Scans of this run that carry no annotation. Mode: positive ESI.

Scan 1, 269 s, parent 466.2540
masses = [81.0749, 117.0726, 124.1175, 134.1005, 153.0961, 154.1216, 222.9913, 232.0376, 273.0881, 319.0894, 322.2296, 345.0554, 367.7033, 384.1168, 394.0880, 397.2277, 404.2232, 449.1879]
heights = [37, 44, 57, 54, 35, 54, 46, 50, 48, 45, 100, 46, 53, 62, 46, 40, 39, 69]

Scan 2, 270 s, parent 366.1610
masses = [105.0421, 108.0482, 110.0977, 112.1160, 116.1084, 126.0571, 127.0684, 157.1350, 208.1338, 210.0859, 220.1397, 284.0883, 286.1158, 307.1487, 330.1629, 330.1781, 348.1814, 349.1936]
heights = [15, 22, 17, 36, 15, 100, 14, 18, 62, 19, 15, 32, 18, 17, 22, 28, 37, 17]

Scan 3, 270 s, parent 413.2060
masses = [100.1127, 109.1021, 111.0455, 114.0902, 114.0984, 119.0788, 149.0200, 188.1124, 250.0430, 252.9517, 296.0359, 314.0705, 315.0956, 355.1324, 395.2102, 396.2320, 396.2553, 397.0971]
heights = [58, 67, 41, 85, 100, 41, 45, 49, 53, 47, 51, 60, 45, 82, 41, 63, 43, 46]

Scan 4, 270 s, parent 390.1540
masses = [112.0711, 146.0715, 157.0446, 170.1223, 175.0810, 177.1065, 200.0933, 204.9838, 207.0679, 218.1661, 227.1272, 241.1443, 290.1459, 292.1557, 331.1385, 333.1960, 341.2499, 373.1887]
heights = [48, 49, 60, 78, 41, 56, 39, 43, 62, 48, 39, 100, 68, 38, 45, 38, 57, 48]

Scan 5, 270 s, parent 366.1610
masses = [98.0653, 105.0750, 109.0265, 125.0555, 126.0552, 153.0886, 159.1084, 207.0752, 208.1349, 209.1420, 235.0995, 266.1392, 284.0862, 284.1000, 285.1333, 348.1773, 348.2487, 348.2701]
heights = [13, 13, 15, 10, 100, 11, 14, 13, 55, 11, 12, 11, 20, 14, 19, 30, 22, 21]

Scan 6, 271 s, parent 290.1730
masses = [87.0488, 106.0619, 107.0720, 107.0791, 110.0629, 174.0675, 190.0878, 190.1222, 190.1305, 191.1287, 191.1487, 208.1327, 209.1425, 229.1400, 249.1168]
heights = [4, 5, 8, 13, 4, 5, 9, 32, 10, 5, 5, 100, 8, 4, 4]

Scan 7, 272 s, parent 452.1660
masses = [105.0333, 105.0395, 108.0480, 108.0798, 126.0530, 126.0619, 186.0818, 190.1242, 208.1392, 268.1559, 312.1449, 351.2217, 390.1969, 391.1915, 434.1807, 434.2035, 435.1783, 435.1990]
heights = [19, 7, 39, 17, 15, 7, 6, 10, 8, 12, 14, 8, 27, 11, 100, 19, 7, 10]

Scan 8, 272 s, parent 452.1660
masses = [105.0315, 108.0451, 108.0540, 126.0556, 130.0938, 180.1430, 190.1286, 208.1292, 268.1527, 312.1469, 324.0890, 353.1070, 353.2249, 390.1909, 391.1976, 416.1743, 434.1831, 435.1819]
heights = [23, 18, 6, 17, 10, 6, 8, 6, 7, 10, 7, 6, 8, 32, 15, 8, 100, 23]

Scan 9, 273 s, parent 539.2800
masses = [164.0414, 167.1730, 179.0402, 196.1294, 259.1069, 259.1271, 283.0858, 295.1637, 296.1116, 304.0837, 305.1421, 310.1676, 337.1122, 398.2333, 428.8770, 440.1251, 521.2225, 522.3227]
heights = [64, 76, 69, 80, 66, 83, 85, 85, 63, 61, 66, 100, 66, 64, 76, 64, 80, 73]

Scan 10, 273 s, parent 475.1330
masses = [98.0647, 120.0892, 127.0786, 218.0024, 230.2329, 293.1544, 299.1758, 303.0034, 363.1765, 365.2568, 367.9699, 378.1586, 399.1021, 399.1199, 417.1219, 418.2133, 457.1477, 457.1762]
heights = [37, 35, 34, 47, 67, 39, 38, 34, 38, 51, 49, 33, 36, 100, 33, 35, 58, 44]

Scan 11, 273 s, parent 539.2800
masses = [121.1038, 207.0651, 250.1661, 316.1633, 380.1320, 391.2636, 397.1647, 438.7452, 443.1515, 444.2674, 481.2622, 486.2832, 491.2885, 503.2136, 520.2621, 521.1934, 521.3304, 522.3062]
heights = [46, 40, 75, 46, 52, 43, 46, 40, 85, 76, 100, 73, 56, 42, 42, 53, 46, 55]

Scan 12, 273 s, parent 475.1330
masses = [112.1145, 114.0899, 174.1482, 201.9863, 207.0701, 234.2162, 237.0741, 241.1631, 245.1263, 256.1758, 334.1906, 344.2785, 359.0721, 376.1093, 385.0529, 417.1207, 457.1462, 467.2115]
heights = [38, 66, 75, 45, 64, 73, 41, 50, 39, 100, 39, 48, 85, 66, 43, 60, 49, 90]

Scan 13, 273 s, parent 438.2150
masses = [99.0156, 112.1085, 112.1196, 127.0736, 149.0284, 159.1206, 165.1243, 202.1329, 207.0690, 265.1126, 281.0079, 295.1200, 296.1664, 336.1558, 338.0905, 376.2263, 420.2932, 421.2775]
heights = [68, 47, 62, 50, 100, 40, 43, 60, 66, 41, 57, 40, 75, 80, 41, 46, 48, 42]

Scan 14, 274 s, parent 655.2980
masses = [133.0683, 174.1585, 183.1043, 203.0756, 203.1077, 357.0923, 385.1315, 421.1629, 452.1521, 563.1516, 584.2359, 598.2475, 599.8428, 619.2465, 637.1514, 638.2614, 638.4659, 651.2542]
heights = [67, 81, 49, 93, 48, 55, 54, 57, 70, 55, 49, 51, 71, 59, 68, 100, 97, 99]

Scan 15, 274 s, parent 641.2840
masses = [140.0760, 157.0509, 157.1232, 207.0684, 266.1910, 295.1268, 299.1797, 343.0677, 364.0834, 450.2336, 477.0527, 480.1269, 577.2843, 594.2361, 595.1945, 623.3585, 623.4478, 624.2178]
heights = [47, 86, 59, 46, 73, 92, 55, 48, 73, 58, 58, 82, 56, 100, 67, 64, 47, 63]

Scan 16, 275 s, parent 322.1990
masses = [119.0834, 124.1104, 137.1033, 147.0737, 149.1004, 159.0147, 159.1176, 177.1283, 182.1185, 194.1520, 204.1408, 220.0784, 222.1485, 222.1602, 240.1580, 264.1914, 304.2292, 304.2422]
heights = [29, 21, 26, 19, 26, 100, 67, 28, 37, 34, 36, 21, 53, 19, 34, 48, 53, 40]

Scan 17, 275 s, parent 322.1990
masses = [109.0670, 109.0774, 131.0870, 135.1234, 136.1131, 137.0967, 145.0971, 159.0112, 159.1147, 159.1221, 165.0956, 170.0824, 182.1157, 187.1112, 201.1308, 222.1480, 240.1569, 304.2272]
heights = [100, 36, 50, 34, 40, 79, 35, 37, 43, 56, 54, 33, 72, 40, 32, 89, 40, 51]

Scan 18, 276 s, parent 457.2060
masses = [87.0462, 149.0294, 187.0778, 192.1591, 200.0741, 207.0664, 208.1545, 231.0748, 252.1096, 273.0926, 280.2296, 353.1059, 364.2481, 379.0503, 386.1757, 412.1034, 440.1496, 457.2083]
heights = [28, 42, 39, 33, 49, 53, 45, 28, 37, 30, 42, 30, 28, 31, 31, 28, 100, 90]

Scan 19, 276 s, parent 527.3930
masses = [100.1125, 127.0802, 151.0766, 161.0442, 207.0712, 220.0923, 227.1764, 283.2394, 317.2280, 328.1066, 335.0974, 382.6660, 445.8621, 460.1551, 465.1993, 481.2318, 486.1866, 509.4064]
heights = [29, 28, 30, 49, 37, 39, 53, 56, 100, 48, 29, 33, 27, 35, 28, 50, 49, 55]

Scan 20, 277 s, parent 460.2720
masses = [89.0658, 101.0667, 133.0887, 134.0938, 143.1093, 149.0198, 177.1346, 179.0315, 188.1523, 192.1636, 207.0733, 215.0659, 229.0460, 229.0611, 229.0714, 269.1038, 357.1139, 417.2480]
heights = [70, 40, 60, 58, 46, 61, 46, 64, 42, 54, 53, 44, 100, 84, 60, 54, 56, 50]

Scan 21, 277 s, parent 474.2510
masses = [87.0445, 112.1140, 133.0869, 153.0994, 174.1485, 175.1561, 187.1432, 207.0624, 243.1293, 274.9518, 282.0910, 392.1722, 394.1441, 399.1099, 414.1351, 417.1104, 417.1293, 462.0641]
heights = [82, 52, 33, 32, 100, 30, 37, 32, 63, 35, 27, 47, 41, 29, 30, 35, 28, 34]

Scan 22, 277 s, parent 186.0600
masses = [92.0479, 115.0516, 115.0592, 128.0620, 130.0697, 130.0810, 131.0745, 132.0857, 141.0433, 141.0659, 142.0732, 143.0700, 144.0670, 144.0778, 156.0811, 157.0729, 158.0988, 172.0869]
heights = [12, 11, 35, 11, 12, 11, 17, 17, 30, 12, 10, 37, 12, 10, 22, 12, 100, 10]

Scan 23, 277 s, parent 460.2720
masses = [89.0607, 133.0838, 149.0234, 171.0668, 174.1465, 174.1544, 179.0379, 207.0680, 229.0359, 229.0476, 229.0659, 229.0732, 247.0768, 265.1336, 269.1000, 357.1154, 357.1280, 444.2038]
heights = [42, 52, 51, 24, 31, 47, 56, 33, 23, 28, 100, 43, 24, 28, 68, 86, 27, 35]

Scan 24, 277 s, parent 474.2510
masses = [87.0471, 103.0378, 174.1445, 174.1517, 208.0674, 208.1731, 225.1479, 229.0489, 284.0592, 293.1797, 295.7090, 312.1557, 315.1253, 324.2571, 399.1223, 417.1240, 439.1333, 456.2910]
heights = [100, 65, 31, 46, 38, 33, 33, 33, 44, 39, 30, 31, 31, 32, 39, 37, 43, 33]

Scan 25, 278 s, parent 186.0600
masses = [100.9600, 105.0404, 105.0712, 115.0553, 129.0712, 130.0801, 131.0529, 131.0849, 141.0517, 141.0642, 142.0674, 144.0799, 157.0931, 158.0951, 158.1065, 159.1209, 167.0766, 169.0876]
heights = [25, 45, 25, 35, 30, 31, 39, 56, 27, 25, 34, 26, 27, 100, 29, 31, 33, 43]

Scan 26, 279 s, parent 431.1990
masses = [112.1141, 126.0551, 132.0136, 149.0295, 174.1501, 194.1162, 207.0583, 238.0792, 261.1307, 269.1381, 283.1563, 305.1331, 306.0504, 328.2235, 371.1999, 396.2384, 413.2216, 414.2569]
heights = [32, 14, 19, 20, 23, 15, 16, 15, 100, 17, 20, 14, 14, 18, 21, 33, 22, 22]

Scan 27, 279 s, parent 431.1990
masses = [121.0996, 153.0517, 162.0562, 162.0640, 166.1042, 201.0818, 205.1934, 213.0763, 224.1368, 243.1323, 244.1337, 261.1327, 264.1041, 267.0906, 301.1196, 310.1097, 408.2170, 414.2487]
heights = [25, 28, 38, 31, 38, 56, 28, 24, 31, 61, 30, 100, 62, 25, 27, 26, 23, 37]

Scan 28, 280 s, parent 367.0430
masses = [117.0057, 121.0643, 160.9911, 161.0007, 204.9819, 205.9829, 207.0998, 268.1052, 285.1232, 286.1100]
heights = [7, 5, 14, 11, 45, 4, 4, 16, 5, 100]

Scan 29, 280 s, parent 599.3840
masses = [114.0994, 210.1517, 228.1577, 298.1957, 305.1008, 324.2415, 337.2104, 338.2153, 341.2426, 342.2481, 358.2685, 364.2006, 468.3107, 581.2851, 581.3839, 581.4088, 583.1469, 591.7394]
heights = [49, 38, 29, 22, 22, 30, 32, 27, 40, 24, 34, 30, 68, 36, 81, 100, 29, 44]

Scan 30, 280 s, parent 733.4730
masses = [100.1120, 133.0875, 172.1340, 214.1763, 260.0022, 304.0272, 305.1037, 394.1477, 397.2440, 420.0974, 451.0481, 453.0493, 531.7856, 585.8071, 605.4542, 641.3242, 686.7654, 733.4832]
heights = [7, 3, 3, 3, 3, 5, 4, 9, 3, 3, 3, 4, 5, 5, 3, 3, 3, 100]

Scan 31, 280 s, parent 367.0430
masses = [112.1115, 115.0031, 149.0241, 160.9919, 189.1314, 204.9825, 205.9871, 263.0231, 268.0941, 286.1094, 324.2116]
heights = [8, 11, 7, 30, 4, 43, 5, 5, 12, 100, 5]

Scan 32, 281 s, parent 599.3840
masses = [210.1523, 263.0025, 286.1221, 292.0104, 305.1002, 354.2413, 355.2253, 358.2633, 358.2740, 449.1242, 464.7737, 468.3195, 505.7608, 581.3832, 581.4072, 582.2216, 582.3989, 599.3900]
heights = [19, 15, 23, 11, 14, 12, 29, 13, 21, 16, 14, 14, 25, 28, 17, 11, 23, 100]

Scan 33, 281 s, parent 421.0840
masses = [149.0208, 149.0298, 197.0508, 207.0627, 215.0527, 247.0581, 248.0581, 273.0968, 305.1004, 306.1053, 331.1190, 363.0690, 364.0742]
heights = [7, 5, 6, 6, 100, 60, 4, 7, 66, 5, 6, 71, 17]

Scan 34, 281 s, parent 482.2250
masses = [100.1179, 114.0969, 125.0601, 149.0273, 196.1414, 200.1307, 200.1425, 208.0714, 228.0676, 231.0901, 243.1583, 287.1071, 300.2519, 305.0897, 309.1279, 353.1433, 418.1324, 482.2300]
heights = [49, 23, 22, 31, 24, 22, 37, 23, 21, 37, 23, 24, 37, 22, 31, 29, 22, 100]

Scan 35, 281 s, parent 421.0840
masses = [149.0259, 171.0754, 197.0428, 207.0608, 215.0531, 216.0589, 247.0589, 273.0963, 305.1012, 306.1047, 321.2109, 331.1221, 363.0688, 364.0815]
heights = [8, 4, 9, 5, 100, 5, 40, 10, 57, 5, 5, 6, 73, 5]

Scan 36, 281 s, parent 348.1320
masses = [84.0855, 112.1132, 114.0945, 129.0689, 137.1023, 149.1073, 178.1255, 182.0880, 190.1248, 205.1051, 206.1632, 248.1632, 259.1065, 266.1796, 267.1397, 270.1969, 291.1236, 307.1507]
heights = [17, 40, 16, 19, 15, 16, 16, 17, 18, 23, 19, 40, 17, 19, 22, 28, 100, 32]

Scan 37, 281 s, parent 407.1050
masses = [98.0953, 105.0385, 112.1119, 114.0932, 149.0220, 179.0344, 180.1040, 181.1433, 193.0514, 207.0626, 207.0723, 231.1168, 248.1649, 273.0350, 306.1029, 349.0889, 363.2884, 389.1784]
heights = [34, 35, 78, 38, 45, 35, 44, 44, 32, 32, 40, 36, 39, 71, 35, 100, 63, 39]

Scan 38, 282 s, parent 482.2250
masses = [145.0748, 171.1266, 204.0072, 207.0725, 258.0770, 259.0633, 263.0200, 265.1008, 297.1377, 321.0750, 340.1112, 383.9627, 392.8730, 419.0434, 447.2989, 453.1505, 464.2872, 464.3085]
heights = [29, 32, 38, 65, 35, 32, 30, 34, 100, 47, 35, 48, 32, 35, 42, 32, 43, 58]

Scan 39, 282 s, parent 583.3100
masses = [123.1164, 197.1113, 207.0747, 265.1066, 305.1056, 306.1137, 377.9560, 423.6969, 446.6736, 451.1025, 454.4388, 465.1663, 480.1208, 520.6592, 547.2255, 565.2695, 566.0944, 566.2238]
heights = [5, 4, 10, 5, 100, 16, 6, 8, 4, 4, 13, 6, 7, 5, 4, 5, 10, 5]

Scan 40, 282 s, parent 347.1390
masses = [114.0925, 157.0504, 160.1120, 162.0932, 185.0809, 227.1221, 228.1654, 245.1430, 248.1255, 248.1360, 265.1240, 265.1478, 266.1327, 266.1429, 266.1652, 277.0844, 307.1478, 318.2580]
heights = [59, 48, 52, 48, 62, 58, 43, 51, 42, 41, 73, 40, 43, 66, 100, 55, 70, 41]

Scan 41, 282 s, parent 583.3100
masses = [114.0888, 179.0735, 301.0730, 301.1833, 302.1035, 305.0992, 305.1241, 306.0993, 331.1327, 382.0278, 431.0641, 497.1415, 544.3206, 565.2416]
heights = [6, 4, 8, 7, 5, 100, 10, 15, 5, 5, 4, 4, 9, 5]

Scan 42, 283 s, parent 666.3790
masses = [133.0871, 171.0820, 207.0758, 263.0188, 265.1018, 336.0484, 337.0352, 350.0030, 384.0659, 384.1491, 384.1703, 385.0780, 425.1292, 442.3016, 444.1288, 466.6737, 622.2234, 648.4450]
heights = [14, 13, 12, 20, 10, 10, 25, 11, 100, 12, 10, 11, 12, 19, 10, 15, 13, 10]

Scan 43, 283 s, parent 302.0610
masses = [87.0302, 93.9886, 93.9959, 114.0900, 115.0048, 123.0091, 123.0190, 132.0151, 149.0242, 160.9908, 161.0383, 167.9960, 191.0591, 204.9818, 205.9835, 220.1339, 221.1248, 228.1862]
heights = [7, 78, 22, 7, 9, 100, 15, 76, 29, 21, 7, 37, 6, 79, 6, 11, 6, 8]

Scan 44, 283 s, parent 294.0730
masses = [105.0701, 115.0196, 121.1031, 124.0266, 145.0109, 145.0187, 145.0285, 146.0106, 146.0258, 149.0203, 160.0088, 161.0070, 172.0598, 177.0888, 194.1216, 203.0549, 203.0630, 212.0376]
heights = [14, 54, 15, 39, 19, 36, 14, 18, 18, 13, 100, 27, 17, 18, 17, 32, 16, 13]

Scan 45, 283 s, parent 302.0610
masses = [78.0232, 87.0300, 93.9887, 114.0906, 115.0066, 123.0095, 132.0139, 149.0225, 160.9935, 161.0358, 167.9950, 168.0021, 176.0737, 204.9819, 206.0209, 220.1307, 220.1430, 263.0281]
heights = [9, 7, 100, 6, 16, 83, 93, 33, 29, 8, 56, 17, 17, 84, 9, 9, 7, 15]

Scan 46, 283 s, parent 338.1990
masses = [119.0889, 122.0735, 123.0795, 151.1116, 161.0970, 165.0905, 179.1060, 179.1125, 180.1008, 180.1161, 192.0390, 193.1286, 238.0868, 238.1458, 256.0962, 256.1511, 262.1813, 293.1333]
heights = [22, 24, 26, 34, 32, 27, 57, 25, 100, 67, 24, 22, 24, 66, 55, 31, 33, 22]

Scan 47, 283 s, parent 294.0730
masses = [105.0696, 115.0214, 124.0243, 125.0243, 145.0129, 145.0249, 146.0139, 149.0199, 149.0324, 160.0063, 160.0189, 166.0685, 172.0585, 177.0969, 194.1145, 203.0542, 248.1678, 249.1018]
heights = [12, 58, 49, 12, 38, 14, 30, 30, 14, 100, 23, 15, 12, 24, 15, 18, 21, 14]

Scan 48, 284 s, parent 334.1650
masses = [83.0837, 83.0899, 112.1103, 112.1158, 113.1151, 119.0803, 135.1190, 148.1189, 151.0023, 151.0585, 163.0825, 170.0718, 224.1415, 236.1348, 252.1625, 252.9993, 253.1583, 316.1374]
heights = [9, 14, 43, 100, 11, 8, 11, 11, 7, 8, 8, 7, 13, 8, 12, 10, 8, 7]

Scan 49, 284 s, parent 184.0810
masses = [115.0539, 127.0547, 128.0618, 129.0685, 141.0696, 142.0614, 142.0803, 143.0744, 154.0648, 155.0724, 166.0709, 168.0834, 169.0904, 170.0976, 182.0882, 182.0984, 182.1119]
heights = [17, 11, 37, 20, 10, 7, 7, 12, 8, 7, 7, 100, 53, 8, 8, 35, 14]

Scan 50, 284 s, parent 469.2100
masses = [114.0926, 145.0980, 189.0678, 204.9826, 207.0715, 210.1608, 262.1164, 263.0275, 268.2128, 268.7224, 280.1273, 298.1261, 331.7522, 393.1886, 410.2777, 434.1627, 451.2054, 469.2034]
heights = [45, 52, 55, 50, 67, 51, 48, 45, 43, 76, 70, 58, 43, 53, 44, 45, 68, 100]

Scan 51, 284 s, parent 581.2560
masses = [215.1008, 254.1185, 256.1503, 263.0215, 299.0984, 299.1600, 305.0985, 305.1080, 318.1856, 321.1327, 390.6702, 405.2529, 445.1599, 504.2935, 545.2779, 564.2214, 564.2930, 572.2596]
heights = [27, 32, 22, 42, 31, 24, 100, 54, 32, 28, 22, 20, 23, 26, 23, 20, 53, 27]

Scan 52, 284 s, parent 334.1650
masses = [83.0864, 105.0691, 112.1056, 112.1149, 119.0878, 121.0887, 153.0850, 159.1117, 160.1099, 163.0712, 171.0783, 188.0738, 208.1429, 234.1514, 252.1366, 292.2040, 293.1454, 320.1070]
heights = [23, 13, 13, 100, 12, 9, 9, 9, 12, 23, 15, 9, 9, 9, 15, 11, 8, 9]

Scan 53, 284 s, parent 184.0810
masses = [115.0547, 127.0533, 128.0628, 128.0754, 129.0653, 129.0724, 141.0708, 144.0790, 153.0592, 154.0617, 154.0699, 156.0818, 157.0893, 167.0712, 168.0814, 169.0885, 170.0882, 182.0997]
heights = [16, 14, 86, 17, 14, 18, 11, 9, 9, 8, 12, 10, 20, 9, 100, 89, 11, 40]

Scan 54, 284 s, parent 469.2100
masses = [112.1204, 159.1297, 199.0735, 207.0588, 207.1145, 243.0897, 264.0280, 268.2214, 272.1553, 282.1201, 295.1094, 326.2801, 332.2784, 345.9472, 370.1490, 387.1266, 387.1504, 388.2054]
heights = [62, 57, 87, 87, 77, 57, 76, 99, 66, 70, 54, 67, 99, 69, 80, 100, 58, 63]

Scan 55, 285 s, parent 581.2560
masses = [207.0753, 225.1297, 236.0844, 266.0627, 268.0883, 305.0994, 313.2117, 361.2114, 392.1988, 393.2644, 408.1675, 450.1892, 466.1773, 481.1409, 521.2084, 523.2698, 535.2020, 563.2875]
heights = [24, 31, 27, 32, 43, 100, 25, 25, 25, 25, 30, 34, 37, 30, 46, 48, 37, 30]

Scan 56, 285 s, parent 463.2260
masses = [149.0296, 220.1854, 257.0950, 265.1198, 265.2688, 267.2180, 267.2494, 283.2690, 283.2793, 301.1084, 312.0855, 349.1855, 350.1873, 355.1636, 415.1549, 433.2361, 445.1599, 445.2388]
heights = [8, 8, 6, 8, 12, 9, 11, 11, 11, 11, 7, 100, 18, 11, 8, 22, 8, 8]

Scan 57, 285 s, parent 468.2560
masses = [112.1187, 127.0759, 161.0951, 268.2119, 275.2185, 307.1544, 324.7526, 366.7741, 387.8012, 397.2019, 409.2789, 411.1893, 411.2060, 437.2341, 450.3051, 451.1801, 451.2834, 468.2590]
heights = [55, 45, 45, 85, 47, 44, 100, 53, 56, 42, 42, 51, 62, 48, 46, 41, 71, 98]

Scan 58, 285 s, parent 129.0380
masses = [76.0209, 76.0334, 77.0366, 77.0434, 101.0393, 102.0441, 103.0451, 103.0521, 103.0578, 104.0564, 112.0931, 122.9579, 126.0395, 126.0462, 127.0504, 127.0562, 129.0365]
heights = [8, 14, 34, 72, 10, 16, 8, 36, 39, 10, 8, 8, 11, 8, 78, 100, 10]

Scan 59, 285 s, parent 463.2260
masses = [204.0866, 233.0543, 254.0867, 280.2332, 280.2427, 283.2018, 283.2811, 284.2755, 312.1282, 320.2095, 322.1835, 349.1828, 350.1879, 363.2740, 364.1701, 433.2309, 433.2481, 463.2192]
heights = [10, 9, 10, 29, 9, 11, 41, 14, 9, 11, 9, 100, 12, 10, 11, 30, 50, 30]

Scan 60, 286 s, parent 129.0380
masses = [88.0151, 95.9522, 95.9636, 102.0413, 102.0485, 103.0431, 103.0545, 112.1021, 115.0503, 126.0395, 127.0486, 127.0553]
heights = [7, 5, 5, 6, 5, 5, 18, 5, 15, 5, 35, 100]

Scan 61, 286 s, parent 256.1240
masses = [83.0861, 94.0770, 98.0242, 116.0345, 117.0264, 129.0584, 130.0664, 135.0851, 157.0757, 157.0893, 171.9957, 173.1060, 180.0107, 195.1077, 199.1903, 230.0804, 239.1589, 239.1775]
heights = [20, 8, 61, 12, 15, 13, 18, 14, 100, 13, 14, 8, 8, 8, 8, 8, 12, 10]

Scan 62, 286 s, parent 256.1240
masses = [83.0929, 98.0225, 98.0283, 105.0371, 111.0504, 116.0348, 123.0828, 130.0658, 151.0703, 157.0744, 157.0841, 168.0942, 179.1130, 213.1087, 226.1498, 227.0542, 238.1244, 239.1534]
heights = [37, 58, 39, 13, 14, 21, 11, 12, 10, 100, 50, 10, 17, 13, 15, 10, 12, 22]

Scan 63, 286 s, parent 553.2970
masses = [125.0955, 207.0689, 211.1002, 229.0374, 240.1631, 280.0706, 339.0881, 339.1388, 340.2500, 345.1814, 375.1293, 378.1191, 405.2112, 482.2052, 492.2239, 495.2913, 509.1707, 531.2490]
heights = [45, 100, 55, 40, 44, 39, 55, 46, 50, 43, 77, 42, 39, 39, 42, 50, 56, 43]

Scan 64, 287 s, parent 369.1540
masses = [108.0874, 112.1112, 144.0420, 144.0481, 151.0192, 155.1040, 205.9633, 213.2020, 217.1323, 241.1032, 275.1599, 286.1124, 287.1094, 288.1399, 311.1385, 311.1895, 324.1774, 351.1752]
heights = [30, 47, 32, 100, 27, 32, 29, 34, 34, 46, 35, 49, 90, 43, 33, 32, 48, 41]

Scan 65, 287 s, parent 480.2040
masses = [149.0237, 151.0363, 180.1056, 207.0641, 207.0752, 208.0756, 239.1274, 255.1399, 265.1088, 376.1035, 387.0738, 389.1909, 391.0970, 393.1437, 405.1264, 450.2958, 462.2493, 480.2095]
heights = [35, 11, 12, 56, 23, 13, 11, 11, 100, 14, 13, 12, 15, 15, 27, 13, 17, 41]

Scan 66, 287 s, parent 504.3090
masses = [89.0595, 99.0822, 131.0918, 133.0839, 143.1106, 148.1310, 177.1158, 187.1388, 207.0760, 229.0273, 240.1325, 271.1035, 313.2241, 327.2031, 375.6820, 463.2237, 468.3082, 486.3193]
heights = [100, 36, 30, 73, 40, 33, 55, 34, 30, 26, 37, 26, 39, 32, 35, 35, 28, 32]

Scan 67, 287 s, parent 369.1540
masses = [112.1134, 114.0940, 115.0458, 126.9977, 155.0728, 165.0488, 167.1016, 252.0614, 286.1030, 287.1161, 288.0979, 288.1250, 288.1577, 305.1168, 305.1374, 311.1589, 326.1455, 351.1826]
heights = [22, 87, 48, 23, 22, 29, 23, 50, 22, 100, 37, 22, 24, 23, 23, 22, 22, 39]

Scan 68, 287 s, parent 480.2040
masses = [100.1166, 112.1167, 149.0256, 178.1525, 207.0670, 214.1366, 265.1058, 267.0788, 314.2072, 321.1156, 359.1289, 370.2550, 377.2049, 407.7946, 423.1939, 462.2749, 463.2231, 463.2626]
heights = [19, 14, 32, 19, 100, 25, 50, 14, 15, 15, 20, 19, 15, 19, 17, 20, 16, 15]

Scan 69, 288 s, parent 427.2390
masses = [114.0900, 114.0968, 139.0767, 142.1253, 150.0261, 166.1267, 226.1422, 228.1528, 228.1640, 253.0904, 264.1319, 279.2060, 309.1733, 310.0941, 313.1273, 409.2196, 409.2576, 410.2211]
heights = [100, 70, 30, 24, 22, 63, 28, 73, 70, 27, 34, 32, 38, 25, 26, 37, 33, 32]

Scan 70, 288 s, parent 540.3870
masses = [114.0929, 210.1540, 228.1576, 241.2241, 300.2662, 323.2393, 326.1158, 340.2569, 340.2754, 341.2414, 376.7622, 392.2971, 397.3252, 410.2987, 411.3097, 522.3962, 523.3817, 523.4037]
heights = [52, 29, 35, 31, 34, 35, 35, 34, 60, 50, 37, 56, 40, 48, 36, 37, 32, 100]

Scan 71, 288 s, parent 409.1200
masses = [112.1136, 114.0930, 114.0992, 138.1346, 205.1416, 213.0446, 214.1305, 243.1618, 257.1070, 280.2332, 293.1711, 307.1483, 307.1918, 328.2343, 366.1351, 391.1775, 391.2177, 392.2064]
heights = [100, 31, 35, 29, 28, 41, 35, 38, 28, 34, 37, 35, 38, 35, 40, 52, 28, 30]

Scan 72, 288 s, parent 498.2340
masses = [120.0449, 135.0849, 140.0692, 149.0228, 169.0866, 173.0856, 181.0972, 183.0807, 257.0840, 306.2229, 379.1274, 391.2130, 393.2395, 434.1722, 439.6779, 440.1869, 476.2309, 476.2495]
heights = [60, 49, 55, 54, 46, 56, 45, 53, 76, 80, 53, 100, 48, 63, 45, 50, 51, 46]

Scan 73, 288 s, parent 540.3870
masses = [114.0949, 149.0257, 226.1974, 227.1752, 228.1639, 266.2094, 300.2654, 300.2774, 301.2751, 322.2525, 340.2604, 341.2415, 342.2450, 357.2847, 392.2982, 411.3089, 488.2664, 523.3886]
heights = [41, 19, 21, 25, 21, 19, 22, 20, 25, 23, 33, 20, 20, 24, 20, 23, 19, 100]

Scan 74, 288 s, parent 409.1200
masses = [112.1131, 128.0610, 137.0684, 142.1269, 148.1213, 153.0975, 221.0818, 227.1811, 249.1927, 258.1081, 308.2106, 313.2192, 315.0707, 323.1243, 327.1836, 328.0854, 347.2281, 392.1504]
heights = [95, 48, 52, 63, 38, 36, 41, 35, 41, 54, 42, 37, 55, 40, 76, 100, 45, 46]

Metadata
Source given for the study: cover crops
Preparation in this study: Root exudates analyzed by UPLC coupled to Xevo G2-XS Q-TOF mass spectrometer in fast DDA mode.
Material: root exudate
Dataset: CoverCrop RootExudates LCMS/MS DDA
